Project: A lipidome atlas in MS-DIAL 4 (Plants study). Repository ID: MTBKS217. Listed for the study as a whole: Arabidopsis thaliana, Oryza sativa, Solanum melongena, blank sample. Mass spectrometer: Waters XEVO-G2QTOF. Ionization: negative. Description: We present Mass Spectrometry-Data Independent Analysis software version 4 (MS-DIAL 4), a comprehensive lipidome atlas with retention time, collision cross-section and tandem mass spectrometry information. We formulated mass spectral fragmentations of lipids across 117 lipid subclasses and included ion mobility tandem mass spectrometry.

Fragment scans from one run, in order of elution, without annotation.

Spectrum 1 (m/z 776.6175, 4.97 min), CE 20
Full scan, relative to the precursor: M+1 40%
strong (>30%): 110.9859 776.6132
medium (5-30%): 110.9770
weak (<5%): 445.0975

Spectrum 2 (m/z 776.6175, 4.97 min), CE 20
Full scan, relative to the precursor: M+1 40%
strong (>30%): 776.6205
medium (5-30%): 110.9844
weak (<5%): 111.9907 168.1562 695.5635

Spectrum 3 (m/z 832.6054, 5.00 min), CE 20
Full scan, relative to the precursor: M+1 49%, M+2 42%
strong (>30%): 796.6296 797.6259 832.6136
medium (5-30%): 616.5754 616.8076 634.5886 798.6429
weak (<5%): 101.0224 101.0295 119.0401 281.2484 617.5497 635.5845

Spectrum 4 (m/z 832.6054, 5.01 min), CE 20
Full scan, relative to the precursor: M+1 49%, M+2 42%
strong (>30%): 796.6289 797.6397 832.6085
medium (5-30%): 149.0484 355.3175 616.5618 617.5716 634.5861 635.5838 635.6191 772.5853 798.6340
weak (<5%): 101.0234 119.0356

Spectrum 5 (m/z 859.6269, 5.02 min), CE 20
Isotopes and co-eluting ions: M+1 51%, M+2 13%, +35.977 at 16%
strong (>30%): 816.6407 859.6298
medium (5-30%): 168.0408 225.2658 279.2242 279.2451 279.3315 280.2340 299.2010 600.3898 776.6126 796.6423 798.5452 798.6356

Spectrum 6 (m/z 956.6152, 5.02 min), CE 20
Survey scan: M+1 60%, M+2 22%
strong (>30%): 158.9768
medium (5-30%): 100.9342 156.9816 159.9788 849.5389

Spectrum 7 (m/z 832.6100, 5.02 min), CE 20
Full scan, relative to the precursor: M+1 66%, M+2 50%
strong (>30%): 796.6247 797.6440 832.6074
medium (5-30%): 616.5774 617.5685 772.6112 796.9094 798.6324
weak (<5%): 278.2609 281.2477 354.3355 355.3314 380.3483 771.5922

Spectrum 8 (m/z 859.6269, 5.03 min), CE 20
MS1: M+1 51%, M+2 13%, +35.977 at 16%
strong (>30%): 859.6301
medium (5-30%): 249.2750 279.2366 279.3078 280.2324 281.2548 311.2859 311.3086 312.2949 616.6013 798.6191 799.5900 803.6852 816.6651

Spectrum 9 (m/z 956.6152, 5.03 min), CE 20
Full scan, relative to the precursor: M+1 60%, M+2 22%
strong (>30%): 158.9763
medium (5-30%): 100.9314 159.9778 954.4966
weak (<5%): 611.3370

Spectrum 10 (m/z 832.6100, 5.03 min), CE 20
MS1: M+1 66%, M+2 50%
strong (>30%): 796.6227 797.6265 832.6046
medium (5-30%): 101.0247 179.0561 283.2675 616.5704 617.5746 635.5652 635.6812 798.6442
weak (<5%): 306.2435 617.5349 618.5723

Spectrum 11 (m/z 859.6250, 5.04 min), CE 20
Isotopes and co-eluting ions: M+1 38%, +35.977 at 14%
strong (>30%): 798.5979 859.6179
medium (5-30%): 101.0211 106.9225 149.9095 178.9256 195.0592 279.2342 281.2455 281.2699 311.2941 799.6534 800.6342 816.6520

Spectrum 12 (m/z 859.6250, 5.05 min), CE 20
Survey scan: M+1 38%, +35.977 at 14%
strong (>30%): 797.6208 859.6273
medium (5-30%): 282.2568 283.2633 357.0624 536.3659 616.5878 775.5092 798.6050 799.6012 799.7017 816.6519 816.7202 822.6682

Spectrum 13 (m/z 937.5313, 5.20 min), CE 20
strong (>30%): 937.5349
medium (5-30%): 526.1877 541.2112 542.2155 891.5240 892.5266
weak (<5%): 527.1907 528.1854 540.1945 543.1998 554.2128 613.2310 614.2266 893.5160

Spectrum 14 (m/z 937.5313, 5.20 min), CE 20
strong (>30%): 937.5347
medium (5-30%): 526.1882 541.2084 542.2114 891.5330 893.5580
weak (<5%): 527.1816 528.1784 540.2032 543.2242 612.2192 613.2288 614.2369 892.5209

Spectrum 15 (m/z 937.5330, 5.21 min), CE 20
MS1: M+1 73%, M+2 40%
strong (>30%): 937.5348
medium (5-30%): 526.1843 527.1920 541.2104 542.2155 543.2111 613.2225 891.5255 892.5214
weak (<5%): 528.1862 540.2012 612.2093 614.2278 893.5391

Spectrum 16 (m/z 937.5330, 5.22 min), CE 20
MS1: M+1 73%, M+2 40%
strong (>30%): 937.5363
medium (5-30%): 526.1893 541.2121 542.2128 891.5359
weak (<5%): 527.1852 528.1807 540.2042 543.2108 612.2274 613.2250 614.2358 892.5317 893.5322

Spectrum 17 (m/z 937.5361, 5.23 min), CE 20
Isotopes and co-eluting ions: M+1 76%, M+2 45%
strong (>30%): 937.5351
medium (5-30%): 526.1853 541.2090 542.2115 891.5306 892.5325
weak (<5%): 527.1920 528.1901 540.2003 543.2123 612.2181 613.2234 614.2354 893.5318

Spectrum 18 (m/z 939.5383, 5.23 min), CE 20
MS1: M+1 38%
strong (>30%): 937.5334 939.5386
medium (5-30%): 526.1887 527.1897 541.2102 542.2116 543.2110 892.5320 893.5294
weak (<5%): 528.1853 540.2035 544.2094 613.2264 614.2294

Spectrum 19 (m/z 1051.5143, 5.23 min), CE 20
strong (>30%): 158.9745
medium (5-30%): 100.9332 159.9752 697.1630 1051.5126

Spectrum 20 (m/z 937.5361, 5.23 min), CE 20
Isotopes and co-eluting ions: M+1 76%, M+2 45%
strong (>30%): 937.5351
medium (5-30%): 526.1868 541.2096 542.2108 891.5267 892.5330
weak (<5%): 527.1926 528.1938 540.2048 543.2119 612.2259 613.2322 614.2362 893.5281

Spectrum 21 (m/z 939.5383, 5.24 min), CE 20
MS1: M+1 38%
strong (>30%): 937.5364 939.5377
medium (5-30%): 526.1861 527.1912 540.2026 541.2091 542.2127 543.2127 613.2290 614.2338 892.5293 893.5292
weak (<5%): 528.1887 612.2283

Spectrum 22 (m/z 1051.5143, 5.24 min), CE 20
strong (>30%): 158.9743
medium (5-30%): 100.9322 159.0511 159.9697 697.1580 1051.5183
weak (<5%): 698.1541

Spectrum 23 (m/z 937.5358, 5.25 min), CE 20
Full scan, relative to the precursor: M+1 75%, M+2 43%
strong (>30%): 937.5344
medium (5-30%): 526.1883 541.2098 542.2136 891.5283 892.5295
weak (<5%): 527.1901 528.1887 540.1996 543.2141 612.2244 613.2292 614.2267 893.5306

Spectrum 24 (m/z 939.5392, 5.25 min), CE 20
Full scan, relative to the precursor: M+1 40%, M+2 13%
strong (>30%): 937.5333 939.5380
medium (5-30%): 526.1855 527.1899 541.2090 542.2111 543.2116 613.2253 614.2305 892.5305 893.5334
weak (<5%): 528.1894 540.2003 544.2161

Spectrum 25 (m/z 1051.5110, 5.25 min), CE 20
strong (>30%): 158.9741
medium (5-30%): 100.9328 159.9748 697.1530 993.4678 1051.5164
weak (<5%): 994.4576

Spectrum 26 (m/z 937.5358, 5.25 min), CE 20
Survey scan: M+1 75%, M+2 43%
strong (>30%): 937.5341
medium (5-30%): 526.1881 541.2086 542.2115 891.5311 892.5330
weak (<5%): 527.1901 528.1836 540.2019 543.2090 612.2230 613.2270 614.2295 893.5305

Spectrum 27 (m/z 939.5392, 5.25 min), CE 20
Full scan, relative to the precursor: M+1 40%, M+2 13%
strong (>30%): 937.5347 939.5372
medium (5-30%): 526.1887 527.1860 540.2023 541.2076 542.2120 543.2104 613.2276 614.2297 892.5343 893.5292
weak (<5%): 528.1872 544.2143

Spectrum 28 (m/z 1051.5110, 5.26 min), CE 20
strong (>30%): 158.9747
medium (5-30%): 100.9326 159.9727
weak (<5%): 159.9818 647.1113

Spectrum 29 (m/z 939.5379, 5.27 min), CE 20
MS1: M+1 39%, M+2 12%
strong (>30%): 937.5338 939.5364
medium (5-30%): 526.1892 527.1906 541.2101 542.2123 543.2103 613.2286 614.2288 892.5324 893.5293
weak (<5%): 528.1884 540.2034 891.5281

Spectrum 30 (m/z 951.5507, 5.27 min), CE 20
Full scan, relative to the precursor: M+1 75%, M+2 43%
strong (>30%): 951.5504
medium (5-30%): 526.1860 540.2056 541.2121 542.2130
weak (<5%): 483.2185 527.1873 543.2031 612.2222 612.2533 613.2281 614.2346 891.5393 893.5450
